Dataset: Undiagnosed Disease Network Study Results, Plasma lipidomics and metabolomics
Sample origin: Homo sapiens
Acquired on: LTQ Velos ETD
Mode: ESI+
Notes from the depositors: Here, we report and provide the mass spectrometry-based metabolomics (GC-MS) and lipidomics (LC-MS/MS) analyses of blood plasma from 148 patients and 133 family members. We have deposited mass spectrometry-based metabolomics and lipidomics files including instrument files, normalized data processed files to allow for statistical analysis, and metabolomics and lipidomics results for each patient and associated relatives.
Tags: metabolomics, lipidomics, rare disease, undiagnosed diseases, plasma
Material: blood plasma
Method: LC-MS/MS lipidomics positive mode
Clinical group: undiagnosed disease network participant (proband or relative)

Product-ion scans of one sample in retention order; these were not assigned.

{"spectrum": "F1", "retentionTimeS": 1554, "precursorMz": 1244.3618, "peaks": [[629.5345, 52], [667.8218, 29], [706.5781, 30], [801.5606, 19], [896.1891, 25], [910.0553, 15], [925.9539, 11], [961.8354, 13], [998.6552, 33], [1035.8953, 10], [1111.9067, 26], [1149.4065, 42], [1153.9731, 34], [1159.2632, 59], [1193.8833, 9], [1194.8185, 27], [1206.4248, 10], [1212.9878, 43], [1213.7977, 19], [1226.1086, 100], [1227.0967, 30]]}

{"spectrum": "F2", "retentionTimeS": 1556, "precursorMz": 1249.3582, "peaks": [[281.0564, 19], [355.0638, 27], [728.4726, 20], [735.4988, 31], [832.6011, 24], [835.0475, 20], [901.3521, 30], [908.3978, 37], [926.1478, 20], [946.4793, 29], [1047.6827, 20], [1073.4219, 20], [1091.9449, 20], [1093.0864, 18], [1133.9591, 20], [1188.9414, 29], [1192.1001, 20], [1203.6666, 20], [1211.4216, 28], [1212.1884, 19], [1213.9708, 26], [1231.3522, 100]]}

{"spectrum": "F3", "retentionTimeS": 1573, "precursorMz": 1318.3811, "peaks": [[407.2751, 38], [445.1017, 28], [466.2623, 10], [675.3821, 14], [697.2263, 44], [707.7123, 29], [768.7576, 31], [946.7798, 71], [954.6789, 79], [1091.5195, 57], [1230.1863, 39], [1234.0233, 62], [1254.9456, 58], [1260.0066, 15], [1275.5027, 100], [1278.9685, 40], [1284.1788, 44], [1299.1608, 72], [1300.4856, 70]]}

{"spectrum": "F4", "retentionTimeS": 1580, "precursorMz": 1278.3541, "peaks": [[266.9804, 9], [281.0576, 31], [281.9939, 12], [283.1095, 9], [299.0538, 10], [325.0602, 9], [327.0463, 9], [341.0079, 31], [342.0934, 13], [343.1309, 13], [355.0342, 100], [356.1010, 40], [357.1202, 27], [429.1008, 89], [430.1643, 33], [431.1522, 25], [503.0558, 43], [504.1710, 29], [505.1838, 17], [1245.3352, 8], [1259.9874, 24], [1261.2084, 39]]}

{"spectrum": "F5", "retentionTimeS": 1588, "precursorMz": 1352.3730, "peaks": [[281.0664, 24], [282.0905, 8], [325.0515, 15], [326.0322, 6], [327.0417, 8], [341.0447, 33], [342.0179, 14], [343.0905, 10], [355.0800, 100], [356.0875, 31], [357.1030, 24], [369.1196, 10], [415.1548, 6], [429.1166, 83], [430.1351, 48], [431.1209, 39], [503.1350, 43], [504.1938, 24], [505.1253, 23], [577.0724, 5], [1334.6416, 13], [1335.5597, 13]]}

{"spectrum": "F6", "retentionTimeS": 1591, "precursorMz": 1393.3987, "peaks": [[309.3422, 33], [725.6364, 22], [831.6331, 38], [841.3661, 17], [900.7983, 42], [1044.9801, 23], [1136.9000, 100], [1165.0603, 20], [1173.2189, 40], [1292.7394, 12], [1294.5751, 9], [1301.1790, 9], [1333.9819, 11], [1341.9828, 36], [1352.3184, 35], [1369.5553, 27], [1375.1836, 27], [1376.2308, 21]]}

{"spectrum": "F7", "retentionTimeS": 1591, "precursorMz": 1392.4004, "peaks": [[568.1826, 19], [735.5260, 30], [862.8966, 22], [902.7778, 20], [928.6932, 19], [939.7787, 25], [967.8802, 23], [1010.9524, 24], [1052.4747, 29], [1135.7374, 14], [1190.2883, 24], [1206.3583, 20], [1231.1182, 61], [1297.3274, 17], [1311.7128, 19], [1319.0920, 23], [1333.0764, 50], [1348.5469, 43], [1356.8690, 38], [1370.0304, 14], [1374.0508, 38], [1375.0031, 100]]}

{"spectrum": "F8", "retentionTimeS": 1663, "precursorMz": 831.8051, "peaks": [[95.0855, 5], [97.1006, 3], [109.1013, 5], [111.1169, 3], [121.1013, 2], [123.1172, 4], [135.1168, 2], [225.2212, 6], [226.2254, 5], [272.2971, 4], [273.3007, 4], [300.2646, 2], [523.4731, 11], [524.4763, 39], [525.4786, 40], [529.5018, 2], [549.4850, 3], [570.5472, 20], [571.5515, 75], [572.5542, 100], [575.5047, 6], [603.5368, 4]]}

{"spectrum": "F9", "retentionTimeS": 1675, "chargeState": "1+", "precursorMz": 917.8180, "peaks": [[327.3785, 9], [577.3938, 21], [587.5358, 16], [603.4589, 15], [611.5579, 12], [613.5029, 100], [614.4991, 26], [619.7698, 11], [621.5759, 10], [625.5193, 10], [633.5572, 13], [634.5134, 12], [635.6130, 69], [636.5754, 24], [647.5557, 91], [648.5173, 20], [649.5093, 11], [661.6481, 19], [675.5237, 11], [857.7841, 28], [899.8685, 34], [900.8827, 67]]}

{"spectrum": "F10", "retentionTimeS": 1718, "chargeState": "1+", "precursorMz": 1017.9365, "peaks": [[233.1915, 1], [243.2306, 2], [257.2075, 2], [259.1953, 2], [273.3089, 1], [287.2589, 2], [313.2601, 1], [367.3314, 2], [369.3712, 100], [493.5634, 10], [565.5470, 7], [633.7565, 1], [635.7365, 2], [647.6246, 27], [649.6543, 56], [661.7099, 3], [687.6535, 1], [715.7304, 1], [729.7144, 4], [735.7860, 1], [737.7375, 4], [741.7031, 1]]}

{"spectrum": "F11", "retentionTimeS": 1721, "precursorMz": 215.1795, "peaks": [[105.0512, 30], [107.1111, 22], [119.0276, 51], [121.0638, 34], [131.1442, 7], [133.0821, 87], [135.1561, 20], [145.1483, 44], [147.0759, 17], [159.1288, 100], [171.1085, 1], [173.1381, 39], [187.1694, 75], [197.0417, 2]]}

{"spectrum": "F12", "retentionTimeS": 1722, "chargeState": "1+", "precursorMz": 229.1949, "peaks": [[93.0603, 3], [95.0793, 32], [97.0573, 4], [105.0676, 8], [107.0686, 16], [109.1359, 9], [119.1002, 47], [121.0795, 38], [125.0609, 3], [131.1328, 4], [133.0448, 73], [135.1288, 58], [145.0410, 20], [147.1008, 100], [159.1586, 68], [161.1967, 10], [169.1664, 2], [173.1306, 99], [187.1024, 54], [193.1087, 2], [201.1790, 84], [211.1989, 2]]}

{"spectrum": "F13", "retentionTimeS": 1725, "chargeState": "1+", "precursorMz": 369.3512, "peaks": [[135.0714, 22], [147.0873, 22], [149.1248, 15], [161.1310, 28], [175.1456, 17], [189.1422, 21], [203.1536, 23], [205.2096, 10], [215.1408, 17], [217.1709, 11], [219.1790, 13], [229.1918, 14], [233.1910, 31], [243.2350, 44], [247.2155, 12], [257.2186, 23], [259.2014, 24], [273.2541, 20], [285.2494, 8], [287.2480, 28], [313.2717, 8], [369.3466, 100]]}

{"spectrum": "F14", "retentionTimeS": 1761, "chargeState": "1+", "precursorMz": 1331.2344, "peaks": [[673.7609, 100], [674.5359, 7], [680.7440, 99], [733.0107, 13], [867.8472, 17], [1026.9253, 12], [1074.0392, 9], [1089.8062, 12], [1098.2782, 10], [1210.0372, 10], [1214.1495, 8], [1230.4664, 10], [1237.4032, 16], [1243.3644, 14], [1246.0712, 12], [1267.7917, 8], [1272.6124, 13], [1273.7670, 18], [1280.2192, 13], [1304.7844, 7], [1313.7366, 24], [1316.7528, 25]]}

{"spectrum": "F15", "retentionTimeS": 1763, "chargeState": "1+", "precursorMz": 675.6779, "peaks": [[305.2327, 76], [306.2205, 100], [307.2173, 40], [308.0602, 1], [369.2881, 5], [370.3828, 5], [657.4069, 2], [658.4831, 3]]}

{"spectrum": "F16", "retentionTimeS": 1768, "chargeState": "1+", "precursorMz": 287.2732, "peaks": [[95.0746, 6], [107.0502, 4], [109.1260, 6], [121.0846, 10], [123.1567, 5], [133.0789, 5], [135.1057, 22], [147.1273, 12], [149.1303, 10], [151.1122, 4], [161.1336, 22], [175.1495, 43], [177.1214, 11], [189.1502, 20], [191.1543, 18], [203.1714, 28], [205.2031, 14], [217.1849, 21], [231.1906, 26], [245.2388, 5], [259.3064, 7], [287.2703, 100]]}

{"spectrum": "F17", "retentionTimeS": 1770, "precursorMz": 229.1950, "peaks": [[95.1335, 14], [107.1092, 7], [111.1109, 1], [119.1201, 21], [121.1589, 18], [123.1269, 3], [131.1704, 1], [133.0755, 42], [134.0658, 1], [135.1027, 27], [145.1295, 10], [159.2028, 37], [169.1337, 2], [171.0825, 1], [173.1232, 53], [181.0847, 1], [187.1621, 28], [187.8789, 2], [201.2523, 38], [211.1354, 5], [227.1665, 1], [229.1982, 100]]}

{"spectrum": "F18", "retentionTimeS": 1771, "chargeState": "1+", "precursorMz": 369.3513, "peaks": [[135.0589, 63], [147.1331, 52], [149.1296, 40], [161.1231, 79], [175.1443, 41], [179.1836, 18], [189.1756, 49], [203.1297, 57], [205.1438, 24], [215.1558, 44], [217.1915, 23], [219.1997, 37], [229.2146, 33], [233.2469, 73], [243.1838, 100], [247.2450, 26], [257.2406, 65], [259.2314, 55], [273.2173, 50], [285.2495, 22], [287.3100, 65], [313.3190, 20]]}

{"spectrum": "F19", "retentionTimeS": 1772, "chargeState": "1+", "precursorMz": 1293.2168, "peaks": [[611.5315, 18], [718.4177, 42], [787.9642, 24], [1040.2266, 24], [1041.2412, 21], [1041.9098, 82], [1042.8314, 21], [1059.6299, 23], [1079.7272, 19], [1112.0387, 27], [1162.8661, 27], [1219.9757, 55], [1220.7090, 20], [1234.2212, 100], [1236.2314, 19], [1237.1158, 46], [1237.9020, 17], [1248.2194, 37], [1253.2117, 28], [1258.6580, 31], [1263.5171, 21], [1276.1812, 41]]}

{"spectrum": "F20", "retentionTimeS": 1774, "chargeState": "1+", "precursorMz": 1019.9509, "peaks": [[363.4067, 5], [367.4025, 3], [369.3471, 100], [637.6858, 4], [649.6522, 17], [651.6276, 46], [663.6483, 8], [669.8009, 3], [677.7216, 3], [689.7449, 14], [691.7618, 3], [697.7579, 9], [703.7532, 7], [717.7289, 7], [723.7337, 7], [731.7319, 20], [737.7334, 43], [743.8141, 9], [757.7208, 5], [811.7068, 5], [1002.1827, 3], [1019.9600, 78]]}

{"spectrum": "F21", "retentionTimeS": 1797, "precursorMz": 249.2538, "peaks": [[118.1017, 28], [132.1448, 100], [189.0578, 2], [191.1492, 1], [203.2581, 2], [207.0777, 2], [231.1096, 11], [232.2647, 1]]}

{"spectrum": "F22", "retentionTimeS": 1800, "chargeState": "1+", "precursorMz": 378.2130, "peaks": [[95.9031, 43], [99.0438, 100], [101.0601, 53], [109.1016, 52], [111.0808, 58], [123.0797, 61], [125.9651, 38], [131.0700, 70], [150.0411, 45], [181.0843, 40], [201.1338, 45], [234.9903, 46], [275.9095, 51], [292.3083, 44], [302.9774, 39], [318.2070, 47], [335.8322, 86], [360.1858, 61], [360.2119, 71], [360.2635, 50]]}

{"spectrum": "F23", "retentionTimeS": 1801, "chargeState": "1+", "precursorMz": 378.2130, "peaks": [[97.1181, 13], [101.0906, 11], [111.0696, 6], [113.1439, 14], [123.1284, 13], [137.1344, 6], [141.1682, 9], [157.1329, 8], [171.1320, 7], [248.1778, 11], [290.0540, 6], [293.0181, 12], [318.2351, 30], [319.1319, 22], [320.1820, 19], [334.3421, 7], [336.2691, 6], [342.1187, 9], [343.1385, 25], [350.4198, 8], [360.1812, 100], [361.2107, 53]]}

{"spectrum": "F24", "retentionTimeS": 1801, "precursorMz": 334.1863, "peaks": [[97.0643, 12], [99.0437, 10], [101.0596, 15], [104.9921, 41], [113.0595, 11], [123.0809, 9], [142.0881, 6], [144.0422, 7], [169.0865, 10], [169.9608, 6], [215.1280, 100], [215.1645, 7], [250.2937, 7], [266.1126, 7], [270.2918, 7], [274.1783, 7], [316.1893, 22]]}

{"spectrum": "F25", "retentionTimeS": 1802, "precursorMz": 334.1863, "peaks": [[97.1354, 19], [101.1370, 22], [109.0901, 7], [113.1387, 18], [115.1519, 12], [155.1909, 6], [157.0332, 7], [167.1635, 7], [169.0223, 6], [171.1446, 11], [215.1725, 65], [232.1384, 6], [249.0179, 6], [260.1758, 8], [274.1375, 23], [275.1425, 12], [288.1056, 9], [290.3575, 6], [298.2310, 16], [299.1951, 9], [316.2415, 100], [317.2467, 58]]}

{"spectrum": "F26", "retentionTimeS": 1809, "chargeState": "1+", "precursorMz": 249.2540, "peaks": [[118.1395, 32], [132.1628, 100], [161.1721, 1], [175.1921, 1], [189.0618, 2], [191.1534, 2], [203.1767, 2], [207.1287, 2], [213.1375, 1], [221.1559, 1], [231.1399, 10]]}

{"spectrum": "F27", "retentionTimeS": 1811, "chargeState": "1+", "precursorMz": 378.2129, "peaks": [[97.0646, 72], [99.0434, 88], [115.0751, 58], [123.0805, 100], [154.8409, 38], [176.8888, 48], [188.1494, 40], [335.8354, 45], [360.2678, 74]]}

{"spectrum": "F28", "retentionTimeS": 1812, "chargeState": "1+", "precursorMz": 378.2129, "peaks": [[97.1172, 18], [99.0530, 20], [101.0757, 11], [111.0949, 12], [113.1328, 13], [123.0712, 15], [141.0763, 6], [155.1756, 7], [157.1198, 12], [248.2014, 19], [290.3044, 14], [302.1569, 7], [318.1170, 44], [319.2554, 16], [320.1788, 21], [332.3244, 10], [336.3916, 7], [342.1016, 11], [343.1922, 19], [350.1814, 10], [360.2047, 100], [361.1569, 70]]}

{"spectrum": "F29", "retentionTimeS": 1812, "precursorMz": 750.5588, "peaks": [[95.0849, 35], [117.8950, 30], [118.1303, 32], [123.0820, 30], [233.9878, 33], [269.2496, 42], [283.2637, 48], [325.7468, 35], [434.0806, 36], [514.6748, 33], [582.1710, 33], [626.5861, 49], [655.1566, 35], [655.6155, 31], [678.6554, 38], [690.4705, 38], [690.5393, 42], [732.7636, 100]]}

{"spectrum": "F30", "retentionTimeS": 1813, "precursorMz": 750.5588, "peaks": [[507.4193, 10], [521.3364, 11], [609.5624, 11], [619.5767, 11], [620.3745, 20], [626.7250, 16], [663.5612, 9], [665.2078, 52], [666.3587, 15], [676.5470, 11], [689.6717, 20], [690.5741, 41], [691.4376, 12], [692.5205, 20], [704.5259, 11], [706.3994, 15], [707.6096, 9], [714.4612, 14], [715.6722, 9], [731.7816, 14], [732.7458, 100], [733.5546, 25]]}

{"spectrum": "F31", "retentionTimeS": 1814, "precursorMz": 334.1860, "peaks": [[99.0877, 18], [101.1342, 20], [109.0438, 14], [113.0266, 20], [115.0350, 13], [123.1545, 20], [125.0904, 9], [157.0927, 26], [167.1504, 10], [169.0919, 25], [171.1969, 19], [215.0969, 84], [230.2178, 9], [248.8555, 12], [271.0813, 17], [274.1456, 28], [275.2678, 9], [290.2440, 11], [298.1318, 17], [299.1976, 23], [316.1444, 100], [317.1540, 87]]}

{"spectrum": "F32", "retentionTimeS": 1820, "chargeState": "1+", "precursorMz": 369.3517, "peaks": [[135.0313, 12], [147.0956, 13], [149.1276, 9], [161.1313, 17], [163.1752, 5], [175.1440, 11], [179.1544, 5], [189.1643, 12], [203.1573, 13], [205.2363, 6], [215.1609, 9], [219.2036, 8], [229.1830, 7], [233.2195, 15], [243.1882, 22], [247.2400, 6], [257.2014, 14], [259.2487, 14], [273.2050, 11], [287.2448, 15], [351.1867, 10], [369.3547, 100]]}

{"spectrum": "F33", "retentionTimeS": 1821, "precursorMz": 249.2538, "peaks": [[118.1183, 28], [132.1066, 100], [161.2032, 1], [187.2415, 1], [189.1355, 1], [191.2298, 2], [207.2185, 2], [213.1366, 1], [231.1381, 10], [232.1890, 2]]}

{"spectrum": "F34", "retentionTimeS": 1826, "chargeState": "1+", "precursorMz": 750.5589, "peaks": [[148.8483, 43], [153.8368, 45], [268.2272, 55], [269.2519, 44], [283.2637, 93], [311.2920, 63], [462.0309, 51], [463.2792, 45], [469.4212, 53], [475.4029, 50], [509.3267, 49], [561.0904, 42], [601.1163, 42], [603.5669, 58], [655.6155, 47], [718.4055, 48], [732.7696, 86], [750.5552, 100]]}

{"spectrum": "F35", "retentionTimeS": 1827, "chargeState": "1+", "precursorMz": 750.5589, "peaks": [[379.2457, 12], [479.4250, 14], [618.6862, 15], [620.5372, 14], [626.5807, 22], [662.5471, 15], [663.4705, 11], [665.2476, 32], [676.4271, 18], [687.3411, 14], [689.7409, 39], [690.6070, 43], [692.3435, 29], [693.2357, 15], [704.5619, 11], [706.4946, 12], [714.3265, 16], [715.4162, 36], [721.0098, 11], [731.8909, 16], [732.7400, 100], [733.6653, 38]]}

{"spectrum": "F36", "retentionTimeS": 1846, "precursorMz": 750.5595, "peaks": [[494.4956, 8], [504.1954, 11], [506.3940, 8], [562.5503, 11], [580.4808, 9], [620.1912, 16], [621.2852, 8], [665.2454, 23], [668.3061, 8], [676.6025, 9], [687.3766, 15], [689.7269, 18], [690.6082, 38], [691.6801, 8], [692.4486, 23], [706.4130, 13], [714.4171, 11], [715.4855, 14], [731.9226, 20], [732.6564, 100], [733.6638, 26], [741.6693, 13]]}

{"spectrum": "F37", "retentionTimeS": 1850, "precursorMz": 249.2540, "peaks": [[118.1184, 32], [123.1134, 2], [132.1307, 100], [161.1461, 1], [189.0783, 2], [191.0434, 1], [203.1165, 2], [207.1973, 2], [213.1617, 1], [231.0890, 11], [232.1645, 1]]}

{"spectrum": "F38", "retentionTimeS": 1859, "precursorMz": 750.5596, "peaks": [[283.2515, 16], [507.5197, 12], [578.4288, 14], [620.4919, 28], [626.7021, 23], [646.6088, 13], [660.4777, 15], [662.5401, 12], [665.2612, 50], [674.3752, 16], [676.4730, 20], [687.4137, 16], [689.6893, 14], [690.5422, 74], [692.3704, 31], [693.2618, 22], [706.5356, 22], [714.4121, 17], [715.4062, 18], [732.0068, 48], [732.7779, 100], [733.6075, 39]]}

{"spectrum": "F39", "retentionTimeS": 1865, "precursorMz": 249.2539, "peaks": [[118.1152, 30], [132.0926, 100], [132.8882, 1], [187.1730, 1], [189.1673, 2], [191.0745, 1], [203.1504, 2], [207.1689, 2], [221.2183, 1], [231.1180, 10], [232.0464, 1]]}

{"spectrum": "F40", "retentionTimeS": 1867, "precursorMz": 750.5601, "peaks": [[269.1858, 15], [283.2777, 10], [493.3768, 12], [620.3937, 19], [626.6503, 11], [649.3655, 8], [662.5318, 17], [665.3246, 32], [674.2338, 12], [676.4531, 13], [687.4647, 9], [690.3484, 50], [691.2971, 10], [692.4525, 29], [693.2777, 14], [704.6445, 9], [706.4886, 9], [714.4463, 16], [715.2312, 25], [731.6174, 26], [732.6127, 100], [733.4957, 45]]}

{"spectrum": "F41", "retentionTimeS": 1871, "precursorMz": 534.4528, "peaks": [[99.0439, 4], [102.1277, 3], [103.0387, 5], [113.0595, 5], [123.0806, 4], [133.0860, 10], [288.9094, 14], [304.9026, 11], [317.9116, 7], [322.9158, 9], [347.9232, 19], [356.8485, 3], [415.8594, 23], [416.8564, 4], [431.8638, 4], [433.8648, 7], [474.8722, 100], [475.8731, 26], [492.8818, 17], [493.8867, 6], [532.9193, 3], [534.4462, 6]]}

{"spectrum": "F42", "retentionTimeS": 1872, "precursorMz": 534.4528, "peaks": [[123.0968, 6], [403.3015, 7], [404.2349, 8], [415.9962, 9], [417.1841, 6], [439.3411, 8], [446.4146, 6], [447.3093, 10], [449.1799, 10], [452.1958, 5], [471.1093, 10], [474.1385, 41], [475.0979, 29], [476.2027, 18], [477.1611, 14], [490.2765, 8], [491.2856, 8], [498.3791, 12], [499.3512, 28], [516.3748, 65], [517.2631, 100], [525.4476, 31]]}

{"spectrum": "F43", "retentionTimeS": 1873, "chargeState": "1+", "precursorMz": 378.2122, "peaks": [[97.1263, 12], [99.0740, 14], [101.1268, 9], [111.1223, 9], [113.1030, 12], [115.1538, 18], [123.1599, 10], [141.1005, 10], [157.1158, 12], [195.1946, 7], [248.1264, 13], [290.2119, 8], [293.0923, 9], [318.1908, 34], [319.1725, 9], [320.2589, 8], [334.1955, 13], [342.1930, 8], [343.2273, 18], [359.4371, 11], [360.2746, 100], [361.2698, 45]]}

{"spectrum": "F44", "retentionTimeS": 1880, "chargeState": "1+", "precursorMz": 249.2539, "peaks": [[118.0995, 30], [132.1572, 100], [189.1058, 2], [191.1046, 1], [205.1497, 1], [207.1462, 1], [231.1643, 11]]}

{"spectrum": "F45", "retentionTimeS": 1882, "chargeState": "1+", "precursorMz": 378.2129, "peaks": [[101.1308, 7], [111.1093, 17], [113.0544, 16], [115.1169, 16], [123.1402, 8], [139.0658, 8], [141.0486, 6], [157.1275, 8], [248.1884, 15], [293.1593, 7], [315.2625, 11], [318.2530, 33], [319.1556, 13], [320.1908, 11], [332.2151, 9], [334.2751, 9], [336.3270, 7], [342.2700, 18], [343.2301, 21], [350.3530, 7], [360.2344, 100], [361.1921, 79]]}

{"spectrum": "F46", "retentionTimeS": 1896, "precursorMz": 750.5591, "peaks": [[450.2226, 8], [479.6954, 8], [507.5306, 8], [522.5336, 8], [620.4410, 17], [626.6782, 14], [634.9457, 8], [662.4653, 14], [665.4988, 26], [676.6018, 12], [687.1730, 10], [690.0728, 31], [690.7440, 25], [692.3370, 30], [693.3544, 9], [706.3223, 11], [707.4516, 9], [714.4685, 13], [715.6908, 12], [731.9286, 17], [732.6634, 100], [733.5250, 28]]}

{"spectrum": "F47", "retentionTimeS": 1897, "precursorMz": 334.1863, "peaks": [[97.1176, 13], [105.0075, 13], [109.1177, 10], [113.0980, 19], [115.0783, 20], [131.1444, 10], [169.1423, 19], [171.1657, 21], [202.2316, 9], [204.2249, 9], [215.1630, 45], [220.2545, 11], [221.1063, 9], [249.0598, 13], [271.2298, 10], [274.1278, 30], [275.9901, 11], [288.1450, 9], [292.0171, 12], [299.2296, 17], [316.1746, 100], [317.1513, 91]]}

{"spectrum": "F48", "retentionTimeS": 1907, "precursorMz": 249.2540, "peaks": [[118.0798, 31], [132.1026, 100], [132.9529, 1], [187.2282, 1], [189.0838, 2], [191.1510, 2], [203.1531, 2], [205.1700, 2], [207.0947, 2], [221.1733, 1], [231.1061, 11], [232.2120, 1]]}

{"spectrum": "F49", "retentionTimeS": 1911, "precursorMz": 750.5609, "peaks": [[618.4501, 2], [620.4689, 5], [660.9584, 2], [662.5752, 3], [663.5316, 4], [665.2875, 12], [676.2539, 4], [687.0997, 3], [689.0389, 3], [689.8036, 4], [690.5706, 11], [691.4404, 4], [692.4266, 7], [693.2280, 3], [706.3884, 5], [707.4954, 4], [714.4814, 10], [715.6590, 3], [723.6157, 3], [732.5790, 40], [733.4965, 10], [750.5638, 100]]}

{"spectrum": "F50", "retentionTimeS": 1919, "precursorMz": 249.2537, "peaks": [[118.1132, 29], [132.0897, 100], [189.1311, 2], [203.2010, 2], [207.1761, 2], [213.1613, 1], [221.1028, 1], [231.1794, 10], [232.1709, 1]]}

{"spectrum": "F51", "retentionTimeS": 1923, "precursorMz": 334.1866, "peaks": [[97.0892, 23], [101.0560, 20], [105.0469, 15], [113.1246, 11], [115.1387, 14], [149.1078, 12], [157.1027, 14], [166.9626, 12], [169.1766, 15], [171.1335, 26], [215.1677, 59], [249.0726, 15], [257.2489, 13], [261.9403, 10], [271.0966, 18], [273.1628, 10], [274.2444, 25], [276.0381, 28], [299.1014, 13], [306.0606, 13], [316.1839, 89], [317.1966, 100]]}

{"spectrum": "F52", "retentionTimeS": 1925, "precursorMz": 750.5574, "peaks": [[283.1652, 4], [479.3663, 3], [493.3035, 3], [522.3692, 3], [620.4044, 5], [626.4891, 4], [662.4246, 5], [665.2349, 10], [689.8483, 5], [690.6229, 9], [691.3843, 5], [692.3391, 8], [692.9748, 7], [704.6932, 5], [705.8273, 3], [707.0569, 6], [715.4072, 6], [731.7373, 4], [732.6768, 33], [733.5795, 14], [744.8611, 4], [750.5632, 100]]}

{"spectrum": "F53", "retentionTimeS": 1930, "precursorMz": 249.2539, "peaks": [[118.1349, 27], [132.1448, 100], [189.1235, 3], [191.1505, 2], [203.1957, 1], [207.1450, 1], [221.2725, 1], [231.1493, 10], [232.1267, 1], [249.2564, 11]]}

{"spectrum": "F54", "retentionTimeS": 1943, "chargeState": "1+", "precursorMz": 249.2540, "peaks": [[118.1244, 27], [132.1330, 100], [187.1677, 1], [189.1579, 2], [191.1193, 1], [203.0801, 2], [207.1755, 1], [213.1690, 1], [221.2238, 1], [231.1613, 10]]}

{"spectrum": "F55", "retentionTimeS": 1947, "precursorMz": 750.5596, "peaks": [[479.3665, 13], [493.5569, 11], [619.5032, 11], [620.5511, 18], [626.6423, 15], [662.3983, 18], [663.4883, 14], [665.2305, 54], [666.0429, 14], [676.3033, 13], [687.5864, 16], [689.7020, 26], [690.5040, 58], [692.4122, 34], [693.3239, 11], [704.2380, 11], [707.4138, 14], [714.4553, 24], [715.4798, 16], [723.8849, 13], [732.4131, 100], [733.2362, 59]]}

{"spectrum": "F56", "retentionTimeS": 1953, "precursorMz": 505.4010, "peaks": [[375.3028, 2], [391.2829, 2], [403.3525, 2], [405.3968, 2], [417.2465, 5], [421.0640, 2], [423.2123, 2], [429.3968, 2], [431.3569, 2], [443.3785, 2], [445.2654, 14], [446.2510, 3], [447.2020, 7], [459.5102, 2], [461.2557, 3], [469.2811, 3], [470.3352, 2], [478.3109, 2], [487.3170, 28], [488.3267, 10], [496.6884, 5], [505.4065, 100]]}

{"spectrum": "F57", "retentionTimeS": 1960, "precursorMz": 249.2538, "peaks": [[118.1157, 29], [132.1329, 100], [189.1216, 3], [191.0949, 2], [203.1593, 2], [207.0862, 2], [221.1796, 1], [231.1275, 11]]}

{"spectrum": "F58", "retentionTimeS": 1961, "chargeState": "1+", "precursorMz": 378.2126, "peaks": [[109.1071, 9], [111.0428, 8], [113.0624, 15], [123.1465, 16], [157.1727, 14], [248.2377, 21], [278.2016, 10], [289.2289, 8], [290.1554, 14], [293.1767, 18], [315.3242, 11], [316.2895, 11], [317.2020, 17], [318.1564, 54], [319.1978, 21], [320.0887, 21], [334.1640, 13], [336.2018, 9], [342.3757, 14], [343.2296, 14], [360.2070, 100], [361.2181, 81]]}

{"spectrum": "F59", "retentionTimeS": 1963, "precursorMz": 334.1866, "peaks": [[97.0644, 15], [104.9922, 48], [115.0752, 16], [125.1657, 9], [136.8284, 9], [148.8508, 10], [149.0621, 11], [195.0782, 11], [215.1281, 100], [254.0028, 11], [259.7157, 11], [263.2893, 10], [274.1779, 12], [316.1533, 14], [316.1884, 18]]}

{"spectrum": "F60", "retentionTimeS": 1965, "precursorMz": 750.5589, "peaks": [[283.2166, 17], [507.4634, 12], [620.3664, 32], [633.5838, 12], [649.4557, 14], [662.5105, 12], [663.5496, 12], [665.1738, 40], [666.1508, 19], [676.3892, 12], [687.1677, 16], [688.4355, 12], [689.4946, 20], [690.4241, 71], [691.4026, 18], [692.5527, 52], [706.1124, 13], [714.1712, 33], [715.3336, 29], [732.0784, 38], [732.7485, 100], [733.4789, 68]]}

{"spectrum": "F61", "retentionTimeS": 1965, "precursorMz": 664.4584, "peaks": [[95.0853, 1], [109.1013, 1], [123.1168, 1], [133.0866, 1], [280.2624, 1], [309.2803, 1], [311.2929, 1], [395.2652, 1], [439.2041, 1], [440.2058, 4], [495.2664, 23], [496.2698, 58], [551.3295, 22], [552.3325, 100], [607.3914, 6], [608.3952, 59], [629.5349, 2], [647.5463, 4], [664.4647, 14]]}

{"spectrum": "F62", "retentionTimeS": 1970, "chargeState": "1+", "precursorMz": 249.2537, "peaks": [[118.0793, 28], [132.1028, 100], [187.2375, 1], [189.1194, 2], [191.1798, 2], [203.1603, 2], [207.0972, 2], [221.1091, 1], [231.1351, 10], [232.1821, 1]]}

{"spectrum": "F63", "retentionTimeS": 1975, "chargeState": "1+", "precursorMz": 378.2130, "peaks": [[91.0028, 34], [99.0439, 100], [99.8581, 39], [123.0800, 52], [125.9609, 34], [131.0706, 64], [141.0913, 61], [170.1326, 41], [189.1637, 33], [208.1947, 39], [210.0271, 39], [251.0631, 40], [254.9073, 33], [312.8221, 52], [360.2153, 66]]}
